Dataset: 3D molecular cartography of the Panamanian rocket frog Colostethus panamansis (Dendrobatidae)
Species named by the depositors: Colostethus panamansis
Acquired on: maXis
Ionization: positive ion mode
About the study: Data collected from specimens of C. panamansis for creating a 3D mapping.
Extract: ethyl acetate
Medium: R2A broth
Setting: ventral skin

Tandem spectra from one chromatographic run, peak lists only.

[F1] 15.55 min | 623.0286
623.031   100 / 540.006   94 / 477.988   37 / 558.016   37 / 475.993   24 / 393.970   22 / 455.988   22 / 413.977   17
541.010   14 / 415.974   13

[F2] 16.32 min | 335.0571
152.053   100 / 112.047   70 / 222.051   8 / 222.116   8 / 291.966   7 / 153.037   7 / 159.129   7 / 265.990   7
122.058   6 / 275.062   6

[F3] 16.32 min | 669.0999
622.028   100 / 112.049   78 / 324.061   18 / 153.057   13 / 500.038   11 / 623.046   11 / 152.057   10 / 421.083   8
518.068   8 / 388.745   7

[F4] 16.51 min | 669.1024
622.031   100 / 152.057   55 / 112.051   34 / 324.067   14 / 420.070   11 / 623.032   10 / 135.037   8 / 306.044   8
358.056   8 / 540.014   7

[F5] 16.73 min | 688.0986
152.056   100 / 364.069   23 / 153.056   15 / 135.032   6 / 464.763   6 / 288.948   5 / 622.018   5 / 98.033   5
152.103   5 / 440.751   5

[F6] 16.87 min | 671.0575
347.024   100 / 112.051   24 / 623.023   16 / 152.053   12 / 235.002   10 / 304.018   9 / 120.967   9 / 348.024   8
622.048   7 / 369.007   7

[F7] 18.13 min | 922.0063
922.016   100 / 204.070   7 / 271.248   7 / 607.981   6 / 528.768   6 / 470.912   6 / 127.038   6 / 790.034   6
810.653   6 / 495.781   6

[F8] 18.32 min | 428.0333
136.061   100 / 152.055   18 / 330.064   11 / 163.975   7 / 227.062   6 / 368.094   6 / 136.999   6 / 243.930   6
157.109   5 / 130.052   5

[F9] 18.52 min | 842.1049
478.097   100 / 629.144   61 / 651.127   53 / 152.053   49 / 500.076   33 / 97.030   19 / 479.098   18 / 120.084   14
630.128   13 / 327.040   11

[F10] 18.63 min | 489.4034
444.349   100 / 489.409   62 / 446.353   17 / 445.357   17 / 152.055   11 / 447.348   8 / 102.040   6 / 426.332   6
326.162   6 / 278.993   6

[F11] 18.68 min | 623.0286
623.032   100 / 540.006   92 / 477.990   34 / 558.017   32 / 475.994   24 / 393.971   21 / 455.987   19 / 413.977   16
331.955   13 / 415.972   12

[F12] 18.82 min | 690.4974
549.488   100 / 550.489   44 / 547.478   23 / 152.060   16 / 622.042   14 / 135.113   12 / 237.226   11 / 551.512   11
280.267   10 / 151.983   9
